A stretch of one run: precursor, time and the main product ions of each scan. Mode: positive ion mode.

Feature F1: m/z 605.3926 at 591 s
• 105.068[5]
• 107.087[8]
• 136.084[5]
• 150.098[6]
• 166.089[5]
• 168.034[5]
• 175.089[4]
• 239.132[4]
• 272.123[6]
• 284.347[4]
• 293.214[12]
• 309.176[5]
• 309.243[9]
• 315.188[7]
• 317.212[15]
• 318.218[6]
• 321.242[13]
• 327.192[7]
• 335.213[6]
• 335.261[6]
• 338.212[6]
• 355.235[5]
• 365.194[5]
• 468.255[5]
• 502.714[4]
• 523.217[4]
• 547.384[7]
• 605.394[100]

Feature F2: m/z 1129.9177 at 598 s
• 149.135[3]
• 163.150[3]
• 169.124[3]
• 177.166[3]
• 191.182[2]
• 195.140[3]
• 209.156[2]
• 223.172[3]
• 245.230[2]
• 249.189[3]
• 263.204[3]
• 323.279[5]
• 341.289[14]
• 342.292[4]
• 359.301[100]
• 360.304[24]
• 361.307[4]

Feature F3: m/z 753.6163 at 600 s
• 109.103[5]
• 121.102[5]
• 135.119[10]
• 137.133[4]
• 149.134[16]
• 163.150[11]
• 169.125[4]
• 177.166[8]
• 181.125[5]
• 191.182[6]
• 195.140[14]
• 203.181[4]
• 205.162[5]
• 209.157[8]
• 217.198[3]
• 223.172[6]
• 231.214[4]
• 235.173[4]
• 245.229[5]
• 249.189[12]
• 263.205[10]
• 323.278[16]
• 324.282[4]
• 341.289[18]
• 342.292[5]
• 359.301[100]
• 360.304[26]
• 361.306[4]

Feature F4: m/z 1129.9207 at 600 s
• 135.118[3]
• 149.135[4]
• 163.151[3]
• 169.125[3]
• 177.167[3]
• 191.181[2]
• 195.141[4]
• 209.156[3]
• 223.173[3]
• 245.231[3]
• 249.189[3]
• 263.204[4]
• 323.278[5]
• 341.289[16]
• 342.293[4]
• 359.301[100]
• 360.304[28]
• 361.305[3]

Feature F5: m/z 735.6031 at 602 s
• 107.089[29]
• 109.104[17]
• 115.106[15]
• 163.150[19]
• 177.167[38]
• 179.150[16]
• 195.140[24]
• 204.182[15]
• 205.159[20]
• 217.197[19]
• 231.217[22]
• 245.231[22]
• 249.187[31]
• 263.202[22]
• 264.265[15]
• 301.142[21]
• 302.314[18]
• 323.277[27]
• 324.281[17]
• 341.290[28]
• 357.284[18]
• 359.194[19]
• 359.299[100]
• 360.301[57]
• 386.160[15]
• 435.173[17]
• 456.321[16]
• 693.454[21]

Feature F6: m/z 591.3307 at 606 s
• 126.093[3]
• 149.022[2]
• 168.102[3]
• 180.105[42]
• 181.109[5]
• 182.114[2]
• 248.213[3]
• 257.134[2]
• 279.233[2]
• 294.207[3]
• 299.145[100]
• 300.148[23]
• 301.156[9]
• 302.160[2]
• 307.231[16]
• 308.229[4]
• 309.229[3]
• 313.226[2]
• 319.229[4]
• 464.223[3]
• 465.236[4]
• 570.580[2]

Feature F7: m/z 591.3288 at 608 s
• 110.075[5]
• 131.090[4]
• 133.089[4]
• 149.021[4]
• 169.102[4]
• 180.105[37]
• 181.108[5]
• 182.109[4]
• 247.208[4]
• 269.070[4]
• 276.199[4]
• 291.233[4]
• 293.215[7]
• 298.133[6]
• 299.145[100]
• 299.198[5]
• 300.148[20]
• 301.155[10]
• 303.179[5]
• 307.229[5]
• 313.215[5]
• 319.228[8]
• 331.222[6]
• 345.185[4]
• 456.796[3]
• 464.228[4]
• 588.473[5]
• 589.389[4]

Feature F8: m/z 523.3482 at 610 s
• 93.016[6]
• 109.072[6]
• 119.086[6]
• 121.105[7]
• 149.127[6]
• 155.039[6]
• 166.090[6]
• 168.102[9]
• 175.145[12]
• 184.075[11]
• 189.060[7]
• 195.141[11]
• 219.105[7]
• 290.156[6]
• 301.734[6]
• 319.249[6]
• 341.205[8]
• 341.313[16]
• 354.313[6]
• 440.327[7]
• 463.824[7]
• 468.222[7]
• 479.347[11]
• 479.367[9]
• 480.265[6]
• 480.360[11]
• 485.405[6]
• 523.351[100]

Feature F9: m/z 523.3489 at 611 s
• 120.083[11]
• 122.107[8]
• 145.104[9]
• 161.140[15]
• 165.092[11]
• 166.094[17]
• 168.176[9]
• 175.153[9]
• 179.034[9]
• 184.085[11]
• 218.200[10]
• 246.087[9]
• 249.083[8]
• 276.179[13]
• 297.175[9]
• 317.203[8]
• 321.711[9]
• 335.184[8]
• 341.306[28]
• 346.164[9]
• 352.260[9]
• 376.229[9]
• 376.765[9]
• 379.386[10]
• 435.315[10]
• 479.352[21]
• 521.320[10]
• 523.348[100]

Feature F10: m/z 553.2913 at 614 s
• 93.077[4]
• 137.140[4]
• 147.119[4]
• 168.104[5]
• 199.147[4]
• 218.118[4]
• 258.162[5]
• 277.075[4]
• 283.148[4]
• 284.312[4]
• 299.188[4]
• 327.235[6]
• 376.750[4]
• 397.231[3]
• 421.216[5]
• 451.268[4]
• 453.267[8]
• 465.237[5]
• 476.782[4]
• 485.774[5]
• 509.256[12]
• 509.316[5]
• 525.293[6]
• 526.297[5]
• 535.291[6]
• 551.208[5]
• 551.367[13]
• 553.291[100]

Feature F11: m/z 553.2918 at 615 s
• 91.063[6]
• 119.089[5]
• 124.076[5]
• 133.102[5]
• 187.121[6]
• 188.123[5]
• 189.122[5]
• 219.136[5]
• 287.149[5]
• 290.190[6]
• 344.240[7]
• 419.213[5]
• 427.306[5]
• 435.228[5]
• 443.251[5]
• 453.284[6]
• 455.712[6]
• 465.245[9]
• 480.259[7]
• 482.277[6]
• 489.698[5]
• 498.459[6]
• 507.084[6]
• 509.267[17]
• 535.273[7]
• 535.308[8]
• 551.360[34]
• 553.292[100]

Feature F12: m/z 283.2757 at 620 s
• 91.057[17]
• 93.073[29]
• 95.088[42]
• 97.067[34]
• 97.104[23]
• 105.072[9]
• 107.088[77]
• 108.091[7]
• 109.104[31]
• 111.083[23]
• 111.119[14]
• 121.104[68]
• 122.107[8]
• 123.120[10]
• 125.099[19]
• 135.120[100]
• 136.123[7]
• 137.135[8]
• 139.115[27]
• 149.135[72]
• 153.130[26]
• 163.151[42]
• 167.146[14]
• 177.166[26]
• 181.161[12]
• 191.183[15]
• 195.177[9]
• 247.245[20]

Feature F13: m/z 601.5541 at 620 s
• 109.104[8]
• 111.120[7]
• 121.104[13]
• 125.099[12]
• 135.120[24]
• 139.115[23]
• 143.110[10]
• 149.136[26]
• 153.131[23]
• 157.126[12]
• 163.152[24]
• 167.147[24]
• 171.141[13]
• 177.168[21]
• 181.163[19]
• 185.158[14]
• 191.183[15]
• 195.178[17]
• 199.173[15]
• 209.194[13]
• 213.189[13]
• 227.205[10]
• 247.249[93]
• 248.251[18]
• 265.261[100]
• 266.262[26]
• 283.272[81]
• 284.273[30]

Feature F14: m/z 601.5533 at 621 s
• 109.104[9]
• 111.119[7]
• 121.104[13]
• 125.099[13]
• 135.120[23]
• 139.115[22]
• 143.110[10]
• 149.136[28]
• 153.131[23]
• 157.125[12]
• 163.152[24]
• 167.146[21]
• 171.141[12]
• 177.167[18]
• 181.162[18]
• 185.157[14]
• 191.183[14]
• 195.178[16]
• 199.173[13]
• 209.194[14]
• 213.189[13]
• 227.205[10]
• 247.248[94]
• 248.250[16]
• 265.260[100]
• 266.262[25]
• 283.272[83]
• 284.273[29]

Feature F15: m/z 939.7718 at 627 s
• 339.229[19]
• 340.231[4]
• 357.238[38]
• 358.242[7]
• 359.240[2]
• 375.248[18]
• 376.250[3]
• 639.501[100]
• 640.505[40]
• 641.504[11]

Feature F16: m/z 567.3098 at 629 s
• 449.277[1]
• 479.259[1]
• 493.268[1]
• 494.277[1]
• 507.282[1]
• 508.296[4]
• 509.297[2]
• 538.271[1]
• 539.271[1]
• 552.290[1]
• 567.310[100]

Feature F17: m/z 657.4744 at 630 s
• 185.014[12]
• 187.008[10]
• 189.008[10]
• 199.031[14]
• 215.060[10]
• 271.091[28]
• 285.109[9]
• 299.120[33]
• 301.118[9]
• 321.246[9]
• 323.262[14]
• 335.168[10]
• 336.182[21]
• 337.189[64]
• 338.190[19]
• 339.189[29]
• 340.190[13]
• 341.188[21]
• 354.197[8]
• 355.201[100]
• 356.203[20]
• 357.201[23]
• 359.262[66]
• 360.263[13]
• 373.203[15]
• 375.213[9]
• 655.480[10]
• 657.465[13]

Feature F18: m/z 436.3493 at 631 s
• 113.002[19]
• 140.070[17]
• 147.122[4]
• 150.136[6]
• 158.995[8]
• 167.041[5]
• 169.031[6]
• 170.001[4]
• 177.094[6]
• 185.011[7]
• 188.014[6]
• 199.026[8]
• 203.019[6]
• 212.054[12]
• 225.051[4]
• 241.054[8]
• 254.148[14]
• 259.066[13]
• 304.263[5]
• 323.263[25]
• 324.259[4]
• 335.196[6]
• 337.186[5]
• 339.184[5]
• 353.203[5]
• 355.195[7]
• 421.355[5]
• 436.348[100]

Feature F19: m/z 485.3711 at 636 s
• 95.088[3]
• 105.072[5]
• 107.085[5]
• 118.069[5]
• 120.091[3]
• 129.088[4]
• 135.123[4]
• 136.124[4]
• 144.081[4]
• 159.095[11]
• 186.071[6]
• 187.116[4]
• 188.074[24]
• 189.101[4]
• 191.179[4]
• 196.091[4]
• 203.182[6]
• 205.099[9]
• 207.183[5]
• 233.155[4]
• 245.237[3]
• 303.873[3]
• 313.281[4]
• 321.284[30]
• 322.286[10]
• 395.262[5]
• 482.416[6]
• 485.369[100]

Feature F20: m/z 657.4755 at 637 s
• 167.041[13]
• 170.998[16]
• 185.015[22]
• 189.010[14]
• 199.032[12]
• 213.045[11]
• 215.062[23]
• 271.089[40]
• 273.085[11]
• 299.122[32]
• 301.117[12]
• 321.249[42]
• 336.181[23]
• 337.188[69]
• 338.194[23]
• 339.193[45]
• 340.194[13]
• 341.184[28]
• 354.195[15]
• 355.199[100]
• 356.200[27]
• 357.200[47]
• 359.196[21]
• 359.263[19]
• 373.200[34]
• 375.201[22]
• 655.459[12]
• 657.472[16]

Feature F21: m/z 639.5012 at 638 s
• 95.087[10]
• 135.120[8]
• 175.151[9]
• 287.278[9]
• 299.265[12]
• 305.273[9]
• 321.217[29]
• 321.251[34]
• 322.221[8]
• 323.265[15]
• 323.300[17]
• 337.215[23]
• 337.274[15]
• 338.286[9]
• 339.229[91]
• 340.229[27]
• 341.218[34]
• 342.216[11]
• 343.230[100]
• 344.234[13]
• 345.255[8]
• 355.222[43]
• 357.241[41]
• 358.243[25]
• 373.229[17]
• 375.249[26]
• 637.480[13]
• 639.499[19]

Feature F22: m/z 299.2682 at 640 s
• 91.056[13]
• 95.088[48]
• 97.105[11]
• 105.072[23]
• 107.088[36]
• 109.104[71]
• 119.088[17]
• 121.104[11]
• 123.120[53]
• 133.104[33]
• 135.119[12]
• 137.099[10]
• 137.135[10]
• 141.130[100]
• 142.133[14]
• 147.119[25]
• 149.135[8]
• 151.114[10]
• 161.136[20]
• 163.151[12]
• 169.163[22]
• 175.151[14]
• 183.177[11]
• 189.167[8]
• 235.246[17]
• 245.231[18]
• 253.258[21]
• 263.243[12]

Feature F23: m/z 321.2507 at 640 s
• 96.025[5]
• 105.068[7]
• 108.082[4]
• 109.106[4]
• 113.065[8]
• 119.086[10]
• 122.897[4]
• 130.075[6]
• 135.119[11]
• 141.130[5]
• 144.095[4]
• 149.134[5]
• 153.133[6]
• 159.045[4]
• 165.094[5]
• 167.149[4]
• 177.169[6]
• 199.107[4]
• 209.133[4]
• 213.174[4]
• 247.249[5]
• 267.115[5]
• 269.231[4]
• 287.236[6]
• 299.213[4]
• 306.281[5]
• 312.228[4]
• 321.247[100]

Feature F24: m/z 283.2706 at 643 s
• 91.056[38]
• 93.073[27]
• 94.075[10]
• 95.088[49]
• 97.067[46]
• 97.103[27]
• 105.072[11]
• 107.088[87]
• 109.104[50]
• 110.109[8]
• 111.083[24]
• 111.121[13]
• 121.104[90]
• 122.107[18]
• 123.119[20]
• 125.099[27]
• 135.120[100]
• 137.136[9]
• 139.116[20]
• 149.136[70]
• 153.130[23]
• 163.152[44]
• 167.147[14]
• 177.168[22]
• 191.183[16]
• 205.200[8]
• 224.138[9]
• 247.247[13]

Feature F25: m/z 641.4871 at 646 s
• 151.151[3]
• 193.168[3]
• 281.250[3]
• 283.148[2]
• 299.272[3]
• 321.248[9]
• 322.248[6]
• 325.201[3]
• 327.174[3]
• 338.215[5]
• 339.228[11]
• 341.211[9]
• 341.263[2]
• 342.220[3]
• 343.228[100]
• 344.234[22]
• 345.246[6]
• 346.256[4]
• 346.280[4]
• 355.225[6]
• 356.222[4]
• 357.234[12]
• 358.241[4]
• 371.193[3]
• 373.231[3]
• 375.252[7]
• 611.227[3]
• 639.500[3]

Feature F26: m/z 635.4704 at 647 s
• 109.101[5]
• 180.099[5]
• 237.100[8]
• 300.263[6]
• 319.257[6]
• 321.247[57]
• 322.249[13]
• 324.267[6]
• 327.230[9]
• 335.134[8]
• 335.197[7]
• 335.253[11]
• 336.198[7]
• 337.216[75]
• 337.265[10]
• 338.220[10]
• 339.223[25]
• 345.078[5]
• 355.225[100]
• 356.226[21]
• 357.236[10]
• 358.196[5]
• 373.237[40]
• 374.237[11]
• 375.245[5]
• 517.361[5]
• 633.462[6]
• 635.464[15]

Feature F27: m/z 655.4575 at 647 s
• 185.016[16]
• 215.062[33]
• 216.067[14]
• 217.058[18]
• 271.090[45]
• 273.085[15]
• 283.092[14]
• 284.098[19]
• 289.100[28]
• 297.108[15]
• 299.122[37]
• 321.247[42]
• 336.187[15]
• 337.185[16]
• 339.185[20]
• 353.185[19]
• 355.188[87]
• 356.191[18]
• 357.186[17]
• 359.203[15]
• 371.197[54]
• 372.197[27]
• 373.197[100]
• 374.200[17]
• 375.193[41]
• 391.209[20]
• 653.439[20]
• 655.464[17]

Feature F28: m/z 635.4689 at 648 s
• 220.914[6]
• 262.219[6]
• 291.180[7]
• 299.267[6]
• 321.247[54]
• 321.332[7]
• 322.247[18]
• 332.259[6]
• 335.138[6]
• 335.269[9]
• 336.137[7]
• 336.229[8]
• 337.215[43]
• 338.220[6]
• 338.271[9]
• 339.210[10]
• 340.209[11]
• 340.254[7]
• 341.243[8]
• 355.225[100]
• 356.227[18]
• 357.232[20]
• 373.237[42]
• 374.236[14]
• 375.241[11]
• 533.243[7]
• 633.445[10]
• 635.473[29]

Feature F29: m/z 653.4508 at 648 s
• 173.014[11]
• 185.014[15]
• 215.061[32]
• 271.089[34]
• 283.087[10]
• 284.098[13]
• 289.103[18]
• 298.105[12]
• 299.120[24]
• 321.248[33]
• 336.186[13]
• 352.182[11]
• 353.184[24]
• 354.192[23]
• 355.189[34]
• 356.193[12]
• 357.195[16]
• 370.198[23]
• 371.197[100]
• 372.203[33]
• 373.198[55]
• 374.197[19]
• 375.195[36]
• 391.211[17]
• 393.203[11]
• 651.429[12]
• 651.452[11]
• 653.452[22]

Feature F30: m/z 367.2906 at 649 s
• 76.894[9]
• 91.056[9]
• 130.012[9]
• 145.094[9]
• 155.015[9]
• 157.987[10]
• 159.118[9]
• 165.038[9]
• 179.091[9]
• 189.012[10]
• 195.018[10]
• 204.784[11]
• 205.066[9]
• 223.147[9]
• 236.238[10]
• 239.128[10]
• 246.116[9]
• 253.135[9]
• 263.273[12]
• 291.239[10]
• 325.776[11]
• 327.238[18]
• 328.236[9]
• 345.235[10]
• 355.108[14]
• 359.247[10]
• 365.350[11]
• 367.289[100]

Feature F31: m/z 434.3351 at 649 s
• 109.070[18]
• 117.072[14]
• 131.005[19]
• 141.963[14]
• 151.080[38]
• 163.079[14]
• 169.032[16]
• 173.168[16]
• 184.075[13]
• 199.030[16]
• 199.937[14]
• 207.146[14]
• 241.060[18]
• 253.120[13]
• 259.067[21]
• 280.115[14]
• 284.090[19]
• 299.120[35]
• 302.246[29]
• 321.247[76]
• 322.254[15]
• 337.194[24]
• 353.180[14]
• 355.213[32]
• 369.201[13]
• 370.203[19]
• 373.205[25]
• 434.333[100]

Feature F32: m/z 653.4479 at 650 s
• 215.061[33]
• 216.061[17]
• 243.065[13]
• 271.091[22]
• 273.084[15]
• 299.123[18]
• 301.114[12]
• 321.245[52]
• 327.243[13]
• 328.242[13]
• 350.162[14]
• 351.180[16]
• 352.182[17]
• 353.187[32]
• 353.223[13]
• 354.189[15]
• 355.187[28]
• 355.225[13]
• 356.187[22]
• 357.200[14]
• 358.267[15]
• 370.197[22]
• 371.195[100]
• 372.198[34]
• 373.201[45]
• 375.191[22]
• 391.211[22]
• 653.450[15]

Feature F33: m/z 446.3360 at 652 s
• 103.056[16]
• 120.084[68]
• 121.087[16]
• 131.050[21]
• 135.890[7]
• 137.134[9]
• 141.132[17]
• 148.081[8]
• 148.996[7]
• 149.062[10]
• 150.096[7]
• 163.083[9]
• 164.085[21]
• 165.057[7]
• 165.095[100]
• 166.089[66]
• 167.096[11]
• 182.089[17]
• 191.112[25]
• 203.113[7]
• 230.931[7]
• 251.118[8]
• 253.255[9]
• 257.238[10]
• 267.151[8]
• 318.753[7]
• 400.327[12]
• 443.342[14]

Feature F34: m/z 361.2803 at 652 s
• 105.074[49]
• 108.093[48]
• 125.135[46]
• 130.073[55]
• 133.112[46]
• 137.135[95]
• 141.135[79]
• 145.015[54]
• 150.109[65]
• 163.112[49]
• 163.151[46]
• 175.151[47]
• 186.158[44]
• 189.131[46]
• 194.114[62]
• 199.125[51]
• 205.085[46]
• 207.183[59]
• 232.113[49]
• 234.132[44]
• 245.141[56]
• 245.237[70]
• 247.246[62]
• 269.155[45]
• 303.125[47]
• 321.150[48]
• 321.250[100]
• 356.222[54]

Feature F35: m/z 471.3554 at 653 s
• 98.987[7]
• 105.104[10]
• 109.106[8]
• 145.099[11]
• 155.015[12]
• 159.123[7]
• 173.134[8]
• 177.112[7]
• 179.122[9]
• 185.137[7]
• 188.076[7]
• 191.132[8]
• 203.187[7]
• 217.195[7]
• 244.118[7]
• 270.161[7]
• 271.142[10]
• 281.255[8]
• 321.280[7]
• 322.280[8]
• 323.272[9]
• 345.261[8]
• 358.223[7]
• 374.214[7]
• 412.402[7]
• 416.347[9]
• 468.313[22]
• 471.357[100]

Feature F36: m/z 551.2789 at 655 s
• 109.107[9]
• 132.091[10]
• 134.068[10]
• 152.087[10]
• 177.178[9]
• 207.134[9]
• 249.119[9]
• 257.187[14]
• 288.133[9]
• 301.246[9]
• 321.256[10]
• 323.272[11]
• 327.231[10]
• 355.225[22]
• 411.367[9]
• 423.259[10]
• 449.242[11]
• 452.279[9]
• 481.287[10]
• 495.280[21]
• 496.290[10]
• 522.271[11]
• 523.288[67]
• 524.286[19]
• 525.282[12]
• 531.391[13]
• 536.243[13]
• 551.277[100]

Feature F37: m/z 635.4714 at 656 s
• 117.074[3]
• 156.081[3]
• 196.139[3]
• 240.998[3]
• 317.237[4]
• 321.248[100]
• 322.252[14]
• 323.254[4]
• 329.245[3]
• 335.136[3]
• 335.265[10]
• 336.133[3]
• 336.286[3]
• 337.213[13]
• 337.277[4]
• 338.218[4]
• 339.212[4]
• 355.224[18]
• 356.229[6]
• 359.224[4]
• 373.231[13]
• 374.232[3]
• 465.279[3]
• 474.327[3]
• 573.195[3]
• 618.178[3]
• 632.455[3]
• 633.225[3]

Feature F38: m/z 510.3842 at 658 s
• 95.086[10]
• 105.071[11]
• 109.105[13]
• 121.104[11]
• 133.103[11]
• 135.120[28]
• 142.030[86]
• 147.119[38]
• 149.136[30]
• 159.119[10]
• 161.137[42]
• 163.151[12]
• 173.133[11]
• 175.153[25]
• 189.167[18]
• 201.171[14]
• 203.184[16]
• 215.186[22]
• 217.204[14]
• 233.237[19]
• 243.215[13]
• 257.232[10]
• 259.245[18]
• 273.263[12]
• 287.280[16]
• 321.247[13]
• 369.361[100]
• 370.366[42]

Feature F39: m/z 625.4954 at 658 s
• 107.085[2]
• 201.125[2]
• 314.316[2]
• 321.247[45]
• 321.324[2]
• 322.251[17]
• 323.256[8]
• 324.257[4]
• 325.222[5]
• 325.278[3]
• 327.239[100]
• 328.241[18]
• 329.250[9]
• 338.093[2]
• 360.258[3]
• 375.681[2]
• 443.782[2]
• 540.010[2]
• 556.192[3]
• 622.036[4]
• 623.261[3]
• 623.398[6]

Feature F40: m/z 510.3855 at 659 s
• 95.088[12]
• 109.105[23]
• 121.105[18]
• 123.123[24]
• 133.102[25]
• 135.121[35]
• 137.135[11]
• 142.030[85]
• 147.120[76]
• 148.126[14]
• 149.138[30]
• 151.149[10]
• 159.120[13]
• 161.136[39]
• 162.141[10]
• 163.153[10]
• 173.132[13]
• 175.152[21]
• 189.169[9]
• 203.187[17]
• 215.183[10]
• 229.199[11]
• 233.230[10]
• 273.268[14]
• 287.283[9]
• 352.366[15]
• 369.363[100]
• 370.366[32]

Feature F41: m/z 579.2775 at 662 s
• 448.226[2]
• 462.255[2]
• 489.280[5]
• 506.244[6]
• 507.290[4]
• 517.267[3]
• 535.285[100]
• 535.386[2]
• 536.287[39]
• 536.385[2]
• 537.286[13]
• 538.292[3]

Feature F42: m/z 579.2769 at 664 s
• 433.214[2]
• 434.229[3]
• 448.240[2]
• 461.250[3]
• 462.259[2]
• 463.265[2]
• 489.277[3]
• 506.249[5]
• 507.287[3]
• 517.274[4]
• 535.286[100]
• 535.410[3]
• 536.289[43]
• 537.297[16]
• 538.305[3]

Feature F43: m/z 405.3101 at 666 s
• 95.089[2]
• 105.072[3]
• 121.071[2]
• 123.084[6]
• 129.021[2]
• 135.089[2]
• 150.103[2]
• 151.079[100]
• 152.083[17]
• 161.139[2]
• 165.093[2]
• 173.101[2]
• 175.115[4]
• 177.098[5]
• 191.110[19]
• 192.115[4]
• 205.123[7]
• 341.184[2]
• 387.307[2]

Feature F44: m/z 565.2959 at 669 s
• 122.029[1]
• 135.118[1]
• 146.116[1]
• 184.085[1]
• 186.150[1]
• 189.173[1]
• 193.158[1]
• 226.252[2]
• 307.234[2]
• 321.246[1]
• 325.224[1]
• 342.081[1]
• 403.666[1]
• 428.432[1]
• 431.515[1]
• 438.155[1]
• 477.239[2]
• 492.258[2]
• 493.259[2]
• 500.144[1]
• 505.266[3]
• 506.281[4]
• 507.283[3]
• 508.291[1]
• 549.373[2]
• 550.290[1]
• 562.154[1]
• 565.295[100]

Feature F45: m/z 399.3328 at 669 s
• 93.070[54]
• 109.101[85]
• 115.969[86]
• 123.120[58]
• 131.075[66]
• 133.101[56]
• 143.085[56]
• 157.109[58]
• 166.101[57]
• 167.048[54]
• 168.039[55]
• 170.034[55]
• 170.161[55]
• 172.988[54]
• 187.013[100]
• 199.046[55]
• 203.185[91]
• 231.155[66]
• 232.132[61]
• 237.022[56]
• 260.167[64]
• 272.136[68]
• 313.318[60]
• 343.235[62]
• 361.323[56]
• 375.257[61]
• 396.343[59]
• 397.341[67]

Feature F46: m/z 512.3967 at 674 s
• 105.073[7]
• 109.104[9]
• 128.073[8]
• 132.078[7]
• 135.118[9]
• 142.029[100]
• 143.035[9]
• 147.120[14]
• 149.130[8]
• 150.981[6]
• 154.931[5]
• 161.134[6]
• 163.153[8]
• 175.153[7]
• 185.037[6]
• 203.183[7]
• 215.100[6]
• 234.090[7]
• 237.190[6]
• 243.212[5]
• 253.269[7]
• 257.241[9]
• 259.243[6]
• 267.174[7]
• 283.145[7]
• 369.363[9]
• 370.371[10]
• 510.212[5]

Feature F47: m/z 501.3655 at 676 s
• 109.114[4]
• 112.107[5]
• 145.034[7]
• 146.094[5]
• 149.101[7]
• 157.136[4]
• 159.093[5]
• 163.150[4]
• 186.114[4]
• 189.175[6]
• 200.078[4]
• 222.076[5]
• 223.180[4]
• 233.238[4]
• 247.174[4]
• 262.036[4]
• 273.190[6]
• 279.162[7]
• 280.265[4]
• 312.215[4]
• 332.168[4]
• 342.272[4]
• 345.169[6]
• 427.333[4]
• 441.172[4]
• 499.358[9]
• 499.389[6]
• 501.365[100]

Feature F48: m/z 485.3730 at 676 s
• 103.956[4]
• 119.087[4]
• 124.122[4]
• 132.051[5]
• 139.076[4]
• 149.104[4]
• 150.154[4]
• 151.081[4]
• 157.079[5]
• 164.089[4]
• 173.085[4]
• 180.143[4]
• 186.945[4]
• 205.086[4]
• 321.280[6]
• 327.266[4]
• 338.343[9]
• 339.358[4]
• 343.075[4]
• 359.293[5]
• 368.171[4]
• 433.307[4]
• 482.381[5]
• 483.327[5]
• 483.356[9]
• 483.397[5]
• 483.436[4]
• 485.372[100]

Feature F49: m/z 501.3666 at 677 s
• 117.076[7]
• 121.121[8]
• 176.034[7]
• 177.083[13]
• 182.061[7]
• 184.049[7]
• 193.108[7]
• 197.131[7]
• 201.169[7]
• 210.124[7]
• 225.043[8]
• 227.120[8]
• 232.008[7]
• 240.264[7]
• 248.163[7]
• 278.153[7]
• 281.088[8]
• 299.156[7]
• 313.858[7]
• 315.116[8]
• 329.086[8]
• 331.691[7]
• 336.137[8]
• 416.222[7]
• 441.110[7]
• 498.286[7]
• 499.369[29]
• 501.368[100]

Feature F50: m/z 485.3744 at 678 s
• 77.103[12]
• 113.154[12]
• 121.069[26]
• 134.096[13]
• 134.105[12]
• 137.133[11]
• 147.079[12]
• 147.116[17]
• 151.147[15]
• 161.103[11]
• 163.151[14]
• 195.970[13]
• 201.225[11]
• 221.102[16]
• 221.187[12]
• 252.151[14]
• 261.144[12]
• 277.224[11]
• 338.343[29]
• 342.016[11]
• 345.048[14]
• 371.157[12]
• 383.166[12]
• 467.337[11]
• 482.306[12]
• 482.917[13]
• 483.376[17]
• 485.371[100]

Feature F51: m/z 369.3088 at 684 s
• 95.086[9]
• 96.088[10]
• 119.085[10]
• 129.842[9]
• 135.991[9]
• 148.135[8]
• 150.087[8]
• 151.123[9]
• 156.979[9]
• 171.002[9]
• 172.997[11]
• 173.138[9]
• 175.001[14]
• 183.196[9]
• 185.009[8]
• 185.219[9]
• 189.008[13]
• 189.053[14]
• 196.051[9]
• 197.067[9]
• 198.068[12]
• 199.017[9]
• 215.195[9]
• 265.923[9]
• 267.173[9]
• 326.226[10]
• 327.241[13]
• 369.307[100]

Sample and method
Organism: Homo sapiens
Instrument: maXis
Study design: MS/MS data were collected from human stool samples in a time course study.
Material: stool
Method: maXis instrument, MS/MS
Dataset: Human Stool Study from Human Stool
